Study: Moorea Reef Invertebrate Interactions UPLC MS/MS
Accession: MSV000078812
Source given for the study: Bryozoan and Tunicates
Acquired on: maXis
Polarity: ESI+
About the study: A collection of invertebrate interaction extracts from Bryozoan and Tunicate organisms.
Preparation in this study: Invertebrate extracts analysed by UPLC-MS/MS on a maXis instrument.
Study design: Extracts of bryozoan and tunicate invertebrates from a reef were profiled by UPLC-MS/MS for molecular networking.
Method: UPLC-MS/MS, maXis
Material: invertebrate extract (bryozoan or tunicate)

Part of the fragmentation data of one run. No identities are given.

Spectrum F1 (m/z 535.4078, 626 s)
(123.040,16)
(123.091,16)
(158.970,16)
(299.054,18)
(300.068,17)
(437.897,15)
(461.233,16)
(488.479,15)
(488.989,15)
(498.300,15)
(532.445,30)
(533.420,24)
(533.437,23)
(535.407,100)

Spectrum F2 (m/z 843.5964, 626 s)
(158.967,15)
(177.125,14)
(184.086,15)
(202.998,16)
(226.950,16)
(279.163,15)
(314.854,14)
(362.917,14)
(430.902,16)
(572.042,15)
(587.457,14)
(786.495,15)
(788.522,15)
(843.599,100)

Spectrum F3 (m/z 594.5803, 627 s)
(115.074,12)
(165.127,12)
(190.166,14)
(199.145,13)
(223.064,12)
(248.200,15)
(283.260,53)
(284.266,17)
(312.312,13)
(338.339,50)
(339.345,16)
(356.357,14)
(527.966,14)
(594.579,100)

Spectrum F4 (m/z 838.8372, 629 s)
(158.960,12)
(183.907,12)
(184.074,13)
(226.949,28)
(294.936,19)
(362.927,57)
(430.916,100)
(432.925,17)
(498.904,31)
(506.365,13)
(566.889,21)
(771.600,13)
(835.594,11)
(836.628,13)

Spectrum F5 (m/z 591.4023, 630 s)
(151.149,35)
(155.112,42)
(191.173,37)
(193.090,36)
(265.173,51)
(283.267,77)
(284.262,47)
(307.152,37)
(338.341,85)
(347.426,39)
(528.378,38)
(588.538,38)
(589.444,100)
(591.394,52)

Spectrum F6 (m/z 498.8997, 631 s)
(90.978,13)
(158.867,13)
(158.963,100)
(167.065,13)
(184.067,10)
(214.751,12)
(226.950,78)
(255.126,12)
(283.266,12)
(308.181,10)
(311.304,17)
(425.250,12)
(431.408,11)
(497.271,10)

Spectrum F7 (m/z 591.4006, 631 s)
(91.055,21)
(226.951,22)
(248.166,22)
(274.250,23)
(283.208,25)
(283.261,50)
(285.268,22)
(298.877,22)
(305.095,22)
(314.294,23)
(335.169,20)
(338.349,57)
(358.995,21)
(589.446,100)

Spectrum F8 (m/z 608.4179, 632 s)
(217.080,6)
(270.973,7)
(283.263,100)
(284.265,28)
(284.293,7)
(296.253,9)
(312.298,10)
(323.281,7)
(324.316,10)
(336.295,6)
(387.279,6)
(410.319,13)
(605.477,8)
(608.421,56)

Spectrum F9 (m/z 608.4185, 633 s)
(200.957,14)
(212.092,6)
(244.812,6)
(283.262,100)
(284.269,13)
(296.253,17)
(326.296,8)
(383.287,8)
(410.328,6)
(563.520,6)
(572.328,6)
(605.380,6)
(606.397,7)
(608.418,68)

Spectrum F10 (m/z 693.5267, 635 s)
(88.996,12)
(131.051,10)
(158.958,10)
(167.171,10)
(177.112,11)
(184.073,68)
(185.069,11)
(226.950,21)
(281.301,10)
(463.217,11)
(521.501,12)
(577.516,10)
(690.523,10)
(693.527,100)

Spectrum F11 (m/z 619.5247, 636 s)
(135.083,8)
(141.018,8)
(207.099,7)
(277.143,8)
(311.295,44)
(312.292,9)
(336.324,19)
(337.334,9)
(341.226,7)
(597.207,7)
(610.246,7)
(616.383,9)
(617.469,10)
(619.526,100)

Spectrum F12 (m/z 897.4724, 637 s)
(226.951,35)
(301.182,27)
(415.159,29)
(433.178,30)
(471.227,31)
(563.224,100)
(564.227,42)
(619.286,58)
(619.404,34)
(620.281,42)
(675.356,64)
(759.560,33)
(826.586,28)
(830.732,27)
